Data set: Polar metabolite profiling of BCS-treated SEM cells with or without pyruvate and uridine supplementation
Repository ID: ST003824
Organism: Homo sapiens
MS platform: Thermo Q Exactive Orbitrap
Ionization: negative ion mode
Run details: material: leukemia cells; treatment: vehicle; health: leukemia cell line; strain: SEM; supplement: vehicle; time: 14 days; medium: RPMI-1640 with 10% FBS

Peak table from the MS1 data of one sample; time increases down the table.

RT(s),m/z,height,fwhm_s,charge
613,123.015,7.6e4,6,-
613,258.038,7.3e4,8,-
613,103.040,7.2e4,62,-
613,404.065,6.1e4,6,-
615,253.050,6.7e4,9,-
615,302.533,5.0e5,11,2
615,504.009,1.3e5,14,-
615,361.018,1.2e5,8,1
615,628.058,1.1e5,12,1
615,368.009,1.1e5,11,-
615,381.542,7.7e4,10,-
615,129.059,7.1e4,6,-
615,177.040,6.9e4,12,-
615,379.030,6.8e4,14,-
616,154.981,9.8e4,9,-
616,177.004,8.4e4,31,-
616,200.174,7.5e4,29,-
616,559.098,6.4e4,9,-
618,613.142,2.7e5,9,1
618,96.977,1.6e5,87,-
618,392.051,1.3e5,11,-
618,378.085,6.7e4,12,-
619,424.042,4.9e5,14,-
619,341.073,4.7e5,27,1
619,406.031,3.5e5,15,-
619,247.967,1.1e5,8,-
619,417.052,9.3e4,12,-
619,580.958,8.2e4,26,-
619,422.075,7.8e4,15,-
621,112.988,5.5e5,12,-
621,755.080,1.9e5,11,-
621,440.998,9.6e4,6,-
621,172.142,8.0e4,36,-
621,189.004,6.9e4,12,-
621,453.993,6.7e4,9,1
621,122.033,6.5e4,61,-
621,199.134,6.3e4,47,-
623,143.108,9.4e5,11,-
623,115.076,7.9e5,70,-
623,228.996,3.5e5,12,1
